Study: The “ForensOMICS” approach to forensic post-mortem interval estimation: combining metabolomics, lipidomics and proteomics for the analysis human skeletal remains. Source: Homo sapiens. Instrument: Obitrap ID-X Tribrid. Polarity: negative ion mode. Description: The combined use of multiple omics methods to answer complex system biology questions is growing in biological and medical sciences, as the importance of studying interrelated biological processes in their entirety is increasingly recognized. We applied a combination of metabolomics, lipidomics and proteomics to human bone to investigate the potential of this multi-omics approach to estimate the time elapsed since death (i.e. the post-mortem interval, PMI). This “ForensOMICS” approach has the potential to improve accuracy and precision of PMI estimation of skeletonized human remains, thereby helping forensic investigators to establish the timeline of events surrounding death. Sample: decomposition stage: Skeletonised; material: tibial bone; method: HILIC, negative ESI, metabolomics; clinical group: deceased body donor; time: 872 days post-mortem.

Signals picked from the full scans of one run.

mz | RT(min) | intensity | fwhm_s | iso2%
598.503 | 6.73 | 6.7e4 | 7 | -
690.432 | 6.73 | 4.7e4 | 13 | -
908.628 | 6.74 | 2.1e5 | 6 | 17
670.552 | 6.74 | 1.1e5 | 6 | 42
1053.925 | 6.74 | 4.9e4 | 4 | -
725.602 | 6.75 | 2.7e5 | 6 | -
593.487 | 6.75 | 1.6e5 | 6 | -
680.581 | 6.75 | 1.6e5 | 7 | 13
508.471 | 6.75 | 6.1e4 | 5 | -
588.397 | 6.75 | 6.0e4 | 6 | 87
822.589 | 6.76 | 1.5e5 | 5 | 21
776.599 | 6.76 | 7.9e4 | 5 | -
666.460 | 6.76 | 5.7e4 | 5 | -
567.454 | 6.76 | 4.7e4 | 5 | -
620.453 | 6.76 | 4.6e4 | 6 | -
896.560 | 6.77 | 5.7e4 | 6 | -
728.556 | 6.77 | 4.5e4 | 7 | -
678.566 | 6.77 | 4.1e4 | 6 | -
600.518 | 6.78 | 1.6e5 | 5 | -
761.579 | 6.78 | 1.2e5 | 6 | -
590.490 | 6.78 | 8.6e4 | 6 | 44
955.815 | 6.78 | 4.8e4 | 5 | -
617.510 | 6.79 | 6.6e4 | 5 | -
645.430 | 6.79 | 4.6e4 | 4 | -
734.532 | 6.80 | 1.2e5 | 6 | 39
689.554 | 6.80 | 8.3e4 | 5 | -
879.537 | 6.80 | 7.0e4 | 7 | 27
577.443 | 6.80 | 5.0e4 | 6 | -
841.729 | 6.80 | 4.9e4 | 6 | -
1095.951 | 6.81 | 2.3e5 | 5 | 32
369.157 | 6.81 | 1.3e5 | 184 | -
739.549 | 6.81 | 1.2e5 | 5 | 28
835.611 | 6.81 | 1.1e5 | 8 | -
812.548 | 6.81 | 9.4e4 | 5 | -
1044.949 | 6.81 | 8.8e4 | 4 | 53
555.461 | 6.81 | 8.4e4 | 4 | -
953.539 | 6.81 | 7.7e4 | 5 | -
801.542 | 6.81 | 6.5e4 | 6 | -
584.486 | 6.81 | 5.4e4 | 6 | -
941.788 | 6.81 | 5.0e4 | 6 | -
616.513 | 6.81 | 4.5e4 | 5 | -
766.570 | 6.81 | 4.4e4 | 9 | -
875.525 | 6.81 | 4.1e4 | 4 | -
947.523 | 6.81 | 4.1e4 | 6 | -
981.830 | 6.82 | 2.8e5 | 8 | -
885.553 | 6.82 | 1.7e5 | 6 | 13
939.783 | 6.82 | 1.6e5 | 7 | -
834.608 | 6.82 | 1.1e5 | 7 | -
571.448 | 6.82 | 1.1e5 | 3 | -
673.452 | 6.82 | 6.1e4 | 8 | -
1117.931 | 6.82 | 6.0e4 | 4 | -
635.396 | 6.82 | 4.3e4 | 6 | -
807.537 | 6.82 | 4.0e4 | 5 | -
734.420 | 6.83 | 5.1e4 | 7 | -
1072.956 | 6.84 | 1.9e5 | 6 | -
720.522 | 6.84 | 1.2e5 | 7 | -
1161.917 | 6.84 | 5.0e4 | 4 | -
671.446 | 6.85 | 2.9e5 | 7 | -
665.429 | 6.85 | 2.0e5 | 6 | -
583.482 | 6.85 | 1.3e5 | 6 | -
983.834 | 6.85 | 9.3e4 | 7 | -
1093.931 | 6.85 | 5.7e4 | 6 | -
661.417 | 6.85 | 5.5e4 | 7 | -
733.416 | 6.86 | 1.0e5 | 7 | -
649.451 | 6.86 | 8.4e4 | 7 | 17
739.433 | 6.86 | 7.4e4 | 8 | -
534.487 | 6.86 | 4.4e4 | 7 | -
1070.965 | 6.87 | 2.8e5 | 4 | -
721.521 | 6.87 | 1.1e5 | 7 | 19
940.786 | 6.87 | 9.3e4 | 7 | -
801.403 | 6.87 | 9.3e4 | 8 | -
869.749 | 6.87 | 7.0e4 | 7 | -
807.422 | 6.87 | 6.6e4 | 10 | -
593.472 | 6.87 | 6.3e4 | 6 | -
614.413 | 6.87 | 5.7e4 | 5 | -
869.390 | 6.87 | 5.3e4 | 7 | -
1105.958 | 6.87 | 5.0e4 | 4 | 43
619.503 | 6.88 | 2.1e5 | 5 | 10
607.539 | 6.88 | 1.7e5 | 5 | 14
624.526 | 6.88 | 6.5e4 | 5 | -
692.475 | 6.88 | 6.0e4 | 6 | -
646.470 | 6.88 | 5.2e4 | 6 | -
621.555 | 6.88 | 5.0e4 | 4 | -
717.438 | 6.88 | 4.4e4 | 7 | 44
593.439 | 6.89 | 2.1e5 | 6 | -
714.505 | 6.89 | 2.1e5 | 6 | 10
920.628 | 6.89 | 8.8e4 | 6 | 19
616.411 | 6.89 | 6.7e4 | 6 | -
697.574 | 6.90 | 2.6e5 | 7 | -
639.446 | 6.90 | 2.1e5 | 7 | 14
547.471 | 6.90 | 9.3e4 | 13 | -
563.429 | 6.90 | 8.4e4 | 6 | -
680.508 | 6.90 | 4.9e4 | 3 | -
820.576 | 6.90 | 4.4e4 | 13 | -
588.895 | 6.91 | 4.0e4 | 6 | -
562.518 | 6.92 | 5.0e4 | 10 | -
440.887 | 6.92 | 4.7e4 | 8 | -
1042.239 | 6.93 | 2.6e5 | 5 | 100
706.597 | 6.93 | 1.5e5 | 6 | -
696.568 | 6.93 | 1.2e5 | 5 | -
520.908 | 6.93 | 7.7e4 | 6 | -
1093.235 | 6.93 | 6.5e4 | 5 | 81
582.878 | 6.93 | 6.3e4 | 5 | -
1015.220 | 6.94 | 2.9e5 | 5 | 105
798.571 | 6.94 | 1.3e5 | 6 | -
1139.226 | 6.94 | 1.1e5 | 5 | 97
446.904 | 6.94 | 1.1e5 | 7 | -
514.891 | 6.94 | 1.1e5 | 6 | -
723.587 | 6.94 | 7.6e4 | 6 | -
372.900 | 6.94 | 4.2e4 | 9 | -
740.521 | 6.95 | 1.3e5 | 6 | -
897.553 | 6.95 | 9.9e4 | 4 | -
829.566 | 6.96 | 3.0e5 | 5 | 14
965.540 | 6.96 | 4.8e4 | 3 | -
751.549 | 6.98 | 4.2e4 | 7 | -
557.744 | 7.00 | 6.7e4 | 4 | -
755.420 | 7.00 | 4.5e4 | 12 | -
759.431 | 7.00 | 2.5e5 | 8 | 14
765.448 | 7.00 | 1.7e5 | 9 | -
827.418 | 7.00 | 1.6e5 | 9 | -
623.526 | 7.00 | 9.8e4 | 10 | -
1174.885 | 7.00 | 9.6e4 | 8 | 53
650.367 | 7.00 | 6.8e4 | 51 | -
657.474 | 7.00 | 6.2e4 | 6 | -
565.270 | 7.00 | 6.1e4 | 6 | -
788.584 | 7.00 | 5.9e4 | 6 | -
1151.046 | 7.00 | 5.0e4 | 3 | -
771.560 | 7.00 | 5.0e4 | 6 | -
637.542 | 7.00 | 4.7e4 | 10 | -
1157.862 | 7.00 | 4.0e4 | 4 | -
860.622 | 7.02 | 2.6e5 | 6 | 32
746.537 | 7.02 | 2.6e5 | 6 | 54
599.461 | 7.02 | 2.4e5 | 5 | -
1097.976 | 7.02 | 2.1e5 | 5 | 18
675.467 | 7.02 | 2.1e5 | 6 | -
1096.980 | 7.02 | 1.6e5 | 5 | -
619.445 | 7.02 | 1.5e5 | 6 | 31
624.482 | 7.02 | 1.3e5 | 4 | -
818.576 | 7.02 | 1.2e5 | 6 | -
650.545 | 7.02 | 1.1e5 | 9 | -
833.436 | 7.02 | 1.0e5 | 10 | -
659.461 | 7.02 | 7.4e4 | 5 | -
935.807 | 7.02 | 7.1e4 | 6 | -
820.642 | 7.02 | 6.2e4 | 5 | -
749.425 | 7.02 | 5.0e4 | 10 | -
625.527 | 7.02 | 4.4e4 | 8 | -
658.477 | 7.02 | 4.3e4 | 5 | -
687.432 | 7.02 | 1.5e5 | 9 | 42
743.454 | 7.02 | 1.1e5 | 8 | 33
661.411 | 7.02 | 9.8e4 | 9 | -
811.441 | 7.02 | 5.4e4 | 9 | -
1118.937 | 7.02 | 4.6e4 | 4 | -
681.439 | 7.02 | 4.5e4 | 6 | -
699.522 | 7.02 | 4.3e4 | 6 | -
771.404 | 7.02 | 4.1e4 | 18 | -
709.417 | 7.03 | 7.6e4 | 6 | -
1117.933 | 7.03 | 4.0e4 | 5 | -
895.405 | 7.04 | 8.7e4 | 19 | -
775.594 | 7.04 | 5.5e4 | 14 | -
834.439 | 7.04 | 4.9e4 | 10 | -
677.468 | 7.04 | 4.2e4 | 7 | -
577.481 | 7.06 | 2.3e5 | 16 | -
647.569 | 7.06 | 1.0e5 | 10 | -
562.514 | 7.06 | 9.0e4 | 3 | -
901.422 | 7.06 | 5.6e4 | 9 | -
1122.995 | 7.07 | 2.0e5 | 7 | -
674.495 | 7.07 | 1.2e5 | 5 | -
675.388 | 7.07 | 1.0e5 | 65 | -
720.408 | 7.07 | 5.6e4 | 15 | -
1175.265 | 7.07 | 4.6e4 | 4 | -
823.407 | 7.07 | 4.6e4 | 8 | -
606.322 | 7.08 | 6.6e4 | 17 | -
700.518 | 7.08 | 5.4e4 | 6 | -
642.427 | 7.08 | 5.3e4 | 5 | -
645.519 | 7.09 | 1.7e5 | 5 | -
1177.263 | 7.11 | 4.5e4 | 5 | -
875.728 | 7.12 | 3.1e5 | 4 | -
455.248 | 7.12 | 2.6e5 | 5 | -
544.311 | 7.12 | 2.6e5 | 6 | 14
452.921 | 7.12 | 2.2e5 | 7 | -
384.933 | 7.12 | 1.9e5 | 22 | -
847.699 | 7.12 | 1.9e5 | 7 | 16
403.287 | 7.12 | 1.8e5 | 8 | -
573.483 | 7.12 | 1.7e5 | 6 | -
421.297 | 7.12 | 1.6e5 | 6 | -
520.908 | 7.12 | 1.5e5 | 6 | -
681.506 | 7.12 | 1.5e5 | 6 | 52
405.302 | 7.12 | 1.4e5 | 9 | -
582.878 | 7.12 | 1.3e5 | 7 | -
869.684 | 7.12 | 1.0e5 | 3 | -
685.422 | 7.12 | 1.0e5 | 3 | -
508.874 | 7.12 | 8.2e4 | 6 | -
708.524 | 7.12 | 8.0e4 | 6 | -
710.628 | 7.12 | 7.5e4 | 4 | -
600.483 | 7.12 | 7.3e4 | 4 | -
644.379 | 7.12 | 7.1e4 | 5 | -
477.268 | 7.12 | 7.1e4 | 4 | -
536.197 | 7.12 | 7.0e4 | 5 | -
445.220 | 7.12 | 6.8e4 | 8 | 57
700.598 | 7.12 | 6.8e4 | 5 | 33
586.488 | 7.12 | 6.8e4 | 5 | -
754.548 | 7.12 | 6.8e4 | 2 | -
727.620 | 7.12 | 6.7e4 | 5 | -
411.268 | 7.12 | 6.6e4 | 9 | -
599.327 | 7.12 | 6.3e4 | 5 | -
531.348 | 7.12 | 6.3e4 | 4 | -
773.628 | 7.12 | 6.2e4 | 6 | -
657.526 | 7.12 | 6.2e4 | 3 | -
375.256 | 7.12 | 5.8e4 | 5 | -
853.689 | 7.12 | 5.7e4 | 5 | -
790.403 | 7.12 | 5.6e4 | 4 | -
963.392 | 7.12 | 5.3e4 | 20 | -
505.349 | 7.12 | 5.3e4 | 4 | -
775.485 | 7.12 | 5.2e4 | 3 | -
861.679 | 7.12 | 5.0e4 | 7 | -
891.721 | 7.12 | 5.0e4 | 3 | -
452.860 | 7.12 | 4.9e4 | 5 | -
588.835 | 7.12 | 4.8e4 | 4 | -
677.534 | 7.12 | 4.7e4 | 6 | -
526.865 | 7.12 | 4.5e4 | 3 | -
451.268 | 7.12 | 4.2e4 | 5 | -
656.883 | 7.12 | 4.2e4 | 5 | -
485.271 | 7.13 | 3.1e5 | 4 | -
569.334 | 7.13 | 2.2e5 | 9 | 20
362.939 | 7.13 | 1.4e5 | 7 | 15
686.427 | 7.13 | 1.1e5 | 8 | -
845.684 | 7.13 | 9.9e4 | 7 | -
807.623 | 7.13 | 8.2e4 | 7 | -
626.534 | 7.13 | 8.1e4 | 6 | -
576.861 | 7.13 | 6.9e4 | 7 | -
736.548 | 7.13 | 6.5e4 | 5 | -
887.696 | 7.13 | 6.2e4 | 9 | -
650.866 | 7.13 | 5.7e4 | 9 | -
561.302 | 7.13 | 5.7e4 | 9 | -
683.543 | 7.13 | 4.5e4 | 3 | -
396.889 | 7.13 | 4.1e4 | 9 | -
746.576 | 7.14 | 1.1e5 | 5 | -
890.713 | 7.14 | 4.5e4 | 8 | -
390.890 | 7.14 | 4.1e4 | 8 | -
378.916 | 7.15 | 3.1e5 | 8 | -
588.895 | 7.15 | 7.3e4 | 6 | -
616.505 | 7.15 | 7.0e4 | 6 | -
527.288 | 7.15 | 6.4e4 | 9 | -
494.150 | 7.15 | 4.4e4 | 7 | -
600.518 | 7.16 | 1.0e5 | 5 | -
578.485 | 7.16 | 9.8e4 | 8 | -
534.282 | 7.16 | 7.8e4 | 8 | -
588.474 | 7.16 | 7.4e4 | 5 | -
617.509 | 7.17 | 6.2e4 | 6 | -
603.458 | 7.17 | 5.8e4 | 8 | -
431.191 | 7.17 | 5.3e4 | 5 | -
404.289 | 7.17 | 4.7e4 | 8 | -
671.446 | 7.17 | 4.2e4 | 6 | -
643.525 | 7.17 | 4.1e4 | 8 | -
508.348 | 7.18 | 3.2e5 | 70 | 8
795.592 | 7.18 | 7.4e4 | 9 | 68
590.490 | 7.18 | 7.1e4 | 4 | -
438.287 | 7.18 | 7.1e4 | 8 | -
867.744 | 7.18 | 6.1e4 | 5 | -
559.306 | 7.18 | 5.9e4 | 11 | -
586.324 | 7.18 | 4.6e4 | 10 | -
823.614 | 7.18 | 4.2e4 | 9 | -
1123.981 | 7.19 | 3.3e5 | 3 | 38
1007.845 | 7.19 | 3.2e5 | 4 | 36
697.575 | 7.19 | 2.2e5 | 12 | 21
649.542 | 7.19 | 2.1e5 | 6 | -
648.368 | 7.19 | 1.5e5 | 37 | -
1097.965 | 7.19 | 9.9e4 | 3 | -
651.541 | 7.19 | 8.3e4 | 6 | -
663.558 | 7.19 | 7.6e4 | 4 | 35
690.576 | 7.19 | 7.4e4 | 4 | -
1174.885 | 7.19 | 5.7e4 | 4 | 39
561.435 | 7.19 | 5.1e4 | 5 | -
780.563 | 7.19 | 5.1e4 | 10 | -
519.388 | 7.19 | 5.1e4 | 33 | -
822.610 | 7.19 | 4.5e4 | 14 | -
755.543 | 7.19 | 4.3e4 | 7 | -
676.561 | 7.20 | 2.6e5 | 5 | 13
673.586 | 7.20 | 2.4e5 | 4 | 11
581.476 | 7.20 | 2.3e5 | 6 | -
530.368 | 7.20 | 1.7e5 | 43 | -
561.538 | 7.20 | 5.1e4 | 6 | -
981.830 | 7.20 | 4.7e4 | 8 | 35
697.407 | 7.20 | 4.7e4 | 9 | -
523.471 | 7.20 | 4.4e4 | 8 | -
439.352 | 7.21 | 4.6e4 | 10 | -
773.548 | 7.24 | 1.7e5 | 5 | 21
1084.980 | 7.24 | 1.1e5 | 4 | 38
636.479 | 7.25 | 2.3e5 | 5 | 9
772.374 | 7.25 | 1.3e5 | 14 | -
694.596 | 7.25 | 9.3e4 | 7 | -
466.301 | 7.25 | 7.6e4 | 32 | -
525.370 | 7.25 | 7.5e4 | 5 | -
662.501 | 7.25 | 5.9e4 | 4 | -
676.392 | 7.25 | 5.0e4 | 29 | -
602.413 | 7.25 | 5.0e4 | 6 | 86
684.567 | 7.25 | 4.5e4 | 9 | -
522.487 | 7.25 | 4.1e4 | 7 | -
552.389 | 7.25 | 4.1e4 | 6 | -
498.914 | 7.26 | 4.3e4 | 22 | -
649.371 | 7.28 | 7.7e4 | 31 | -
604.504 | 7.28 | 4.0e4 | 4 | -
615.493 | 7.29 | 2.6e5 | 5 | -
666.490 | 7.29 | 1.0e5 | 5 | -
445.258 | 7.29 | 9.6e4 | 52 | -
552.497 | 7.29 | 9.2e4 | 4 | -
614.534 | 7.29 | 4.9e4 | 6 | -
763.595 | 7.30 | 2.1e5 | 5 | -
712.480 | 7.30 | 1.7e5 | 5 | -
556.492 | 7.30 | 1.2e5 | 5 | -
546.464 | 7.30 | 6.3e4 | 4 | -
755.351 | 7.30 | 4.8e4 | 12 | -
626.534 | 7.31 | 7.6e4 | 6 | -
605.334 | 7.31 | 5.6e4 | 14 | -
762.454 | 7.31 | 4.2e4 | 14 | -
848.703 | 7.32 | 6.0e4 | 8 | -
702.505 | 7.33 | 4.9e4 | 5 | -
523.471 | 7.35 | 8.6e4 | 5 | -
773.376 | 7.35 | 7.4e4 | 13 | -
584.479 | 7.36 | 2.6e5 | 5 | -
611.499 | 7.36 | 1.9e5 | 7 | 13
563.429 | 7.36 | 1.5e5 | 5 | -
708.485 | 7.36 | 1.3e5 | 4 | -
573.483 | 7.36 | 8.7e4 | 9 | -
1002.631 | 7.36 | 7.7e4 | 5 | -
844.412 | 7.36 | 5.8e4 | 15 | -
565.444 | 7.36 | 5.8e4 | 5 | -
730.328 | 7.36 | 5.7e4 | 14 | -
995.846 | 7.36 | 5.7e4 | 4 | -
924.614 | 7.36 | 4.8e4 | 4 | -
881.760 | 7.36 | 4.4e4 | 6 | -
595.491 | 7.37 | 1.2e5 | 5 | -
598.467 | 7.37 | 8.4e4 | 10 | -
919.597 | 7.37 | 4.7e4 | 13 | -
696.485 | 7.38 | 7.1e4 | 6 | -
574.478 | 7.38 | 6.1e4 | 6 | -
617.474 | 7.38 | 5.6e4 | 5 | -
865.586 | 7.38 | 5.5e4 | 6 | -
818.576 | 7.38 | 5.3e4 | 14 | -
484.329 | 7.38 | 4.9e4 | 14 | -
589.427 | 7.38 | 4.6e4 | 5 | -
747.427 | 7.38 | 4.4e4 | 30 | -
572.479 | 7.39 | 1.9e5 | 6 | -
441.279 | 7.40 | 4.4e4 | 31 | -
965.799 | 7.41 | 1.3e5 | 11 | -
747.540 | 7.41 | 6.5e4 | 10 | -
1010.852 | 7.41 | 4.4e4 | 10 | -
876.734 | 7.42 | 2.8e5 | 14 | -
1124.984 | 7.42 | 1.1e5 | 9 | -
599.461 | 7.42 | 6.5e4 | 11 | -
614.534 | 7.42 | 5.5e4 | 5 | -
715.570 | 7.43 | 1.3e5 | 5 | -
609.527 | 7.44 | 7.2e4 | 8 | -
901.539 | 7.44 | 6.5e4 | 5 | 42
889.574 | 7.44 | 6.2e4 | 5 | -
1041.525 | 7.44 | 5.7e4 | 5 | -
943.717 | 7.44 | 5.2e4 | 16 | -
613.517 | 7.44 | 5.0e4 | 5 | -
765.568 | 7.45 | 2.3e5 | 6 | 35
979.555 | 7.45 | 1.5e5 | 6 | 19
746.537 | 7.45 | 1.5e5 | 10 | -
905.551 | 7.45 | 1.5e5 | 6 | 18
860.623 | 7.45 | 1.2e5 | 12 | 25
1123.980 | 7.45 | 1.1e5 | 9 | -
833.553 | 7.45 | 1.1e5 | 6 | 38
973.538 | 7.45 | 9.6e4 | 6 | -
1047.543 | 7.45 | 7.0e4 | 6 | -
792.585 | 7.45 | 5.5e4 | 6 | -
1125.987 | 7.45 | 5.2e4 | 8 | -
967.803 | 7.45 | 4.5e4 | 12 | -
561.435 | 7.45 | 4.4e4 | 9 | -
969.526 | 7.45 | 4.1e4 | 5 | -
597.463 | 7.46 | 1.8e5 | 11 | -
689.392 | 7.46 | 7.3e4 | 63 | -
827.558 | 7.46 | 7.1e4 | 6 | -
804.573 | 7.48 | 6.3e4 | 7 | -
692.617 | 7.48 | 4.2e4 | 5 | -
1035.891 | 7.50 | 5.8e4 | 4 | -
509.375 | 7.51 | 2.2e5 | 5 | 35
724.606 | 7.51 | 5.6e4 | 11 | -
666.602 | 7.51 | 4.6e4 | 5 | -
536.393 | 7.51 | 4.2e4 | 5 | -
473.398 | 7.52 | 3.2e5 | 5 | 6
517.298 | 7.52 | 7.4e4 | 14 | -
726.385 | 7.52 | 7.3e4 | 29 | 22
488.322 | 7.52 | 4.8e4 | 29 | -
452.311 | 7.52 | 4.6e4 | 16 | -
798.424 | 7.52 | 4.2e4 | 12 | -
830.589 | 7.53 | 1.1e5 | 5 | -
559.345 | 7.54 | 2.5e5 | 29 | -
439.282 | 7.54 | 9.6e4 | 29 | -
605.334 | 7.54 | 5.1e4 | 12 | -
827.625 | 7.55 | 2.2e5 | 7 | 18
483.326 | 7.55 | 1.3e5 | 32 | -
869.597 | 7.55 | 1.1e5 | 6 | 20
510.880 | 7.56 | 5.1e4 | 17 | -
504.863 | 7.57 | 5.5e4 | 15 | -
560.479 | 7.58 | 4.7e4 | 5 | -
631.345 | 7.58 | 4.6e4 | 30 | -
1089.239 | 7.59 | 2.6e5 | 5 | -
